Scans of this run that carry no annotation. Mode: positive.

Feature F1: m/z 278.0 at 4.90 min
276.1[999] | 276.3[65] | 278.0[808]

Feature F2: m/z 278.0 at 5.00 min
275.4[67] | 276.1[999] | 278.0[803] | 278.2[79]

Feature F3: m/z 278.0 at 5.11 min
275.4[88] | 276.1[999] | 277.9[471] | 278.1[175] | 278.3[126]

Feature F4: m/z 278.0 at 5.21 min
276.1[999] | 277.9[509] | 278.1[151] | 278.3[47]

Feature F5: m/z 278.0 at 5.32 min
276.1[833] | 276.2[215] | 278.0[999]

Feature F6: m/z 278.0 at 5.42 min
276.1[290] | 276.2[43] | 278.0[999]

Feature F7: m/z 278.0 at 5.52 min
276.2[134] | 278.0[999] | 278.2[170]

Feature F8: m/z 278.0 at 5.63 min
277.0[359] | 278.0[999] | 278.2[48]

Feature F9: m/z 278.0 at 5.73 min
275.6[46] | 276.1[93] | 277.7[122] | 278.0[999] | 278.2[58]

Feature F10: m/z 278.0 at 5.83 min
275.6[77] | 276.1[157] | 277.7[204] | 278.0[999] | 278.2[175]

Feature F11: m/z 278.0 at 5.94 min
276.0[15] | 276.2[112] | 277.9[999]

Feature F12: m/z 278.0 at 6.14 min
276.7[69] | 277.2[152] | 278.0[999]

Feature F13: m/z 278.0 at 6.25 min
276.7[157] | 277.2[349] | 278.1[999]

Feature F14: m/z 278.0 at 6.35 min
277.0[189] | 277.9[999] | 278.1[280]

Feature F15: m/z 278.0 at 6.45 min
276.4[59] | 277.9[999]

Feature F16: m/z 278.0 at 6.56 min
276.0[52] | 276.4[90] | 278.0[999] | 278.2[47]

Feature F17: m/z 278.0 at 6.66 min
276.0[539] | 276.2[151] | 278.0[999] | 278.3[36]

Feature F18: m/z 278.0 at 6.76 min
275.5[118] | 276.0[724] | 276.2[205] | 278.0[999]

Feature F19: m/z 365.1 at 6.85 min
363.8[999]

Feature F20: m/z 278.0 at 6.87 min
273.8[60] | 275.5[180] | 275.9[68] | 276.2[165] | 277.6[209] |
278.0[999] | 278.1[119]

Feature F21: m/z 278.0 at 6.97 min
273.8[64] | 275.6[107] | 276.2[177] | 277.6[220] | 278.1[999]

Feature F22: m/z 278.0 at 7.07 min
273.8[77] | 276.1[95] | 278.0[999]

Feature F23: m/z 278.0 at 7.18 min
273.8[58] | 276.0[111] | 278.0[999]

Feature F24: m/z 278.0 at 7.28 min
275.8[733] | 276.0[187] | 278.0[999] | 278.1[193]

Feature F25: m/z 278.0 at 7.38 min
275.8[999] | 276.2[458] | 278.1[925]

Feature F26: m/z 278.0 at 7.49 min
276.2[312] | 277.9[999] | 278.2[154]

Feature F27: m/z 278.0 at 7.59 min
277.0[326] | 277.5[93] | 277.9[999] | 278.2[71]

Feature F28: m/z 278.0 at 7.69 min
277.1[125] | 277.9[999] | 278.2[19]

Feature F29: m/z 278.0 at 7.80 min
276.8[137] | 277.1[81] | 277.9[999] | 278.2[161]

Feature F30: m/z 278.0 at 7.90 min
276.1[576] | 278.0[999] | 278.2[321]

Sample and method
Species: Heteropterys umbellata
Acquired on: Amazon SL (Bruker Daltonics amaZon series)
Method: LC-MS/MS MRM positive mode, ion trap
Extract: 80% ethanol
Material: stem bark
Data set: Quantification and validation (MRM) of analysis - compounds isolated from Heteropterys umbellata (Malpighiaceae)
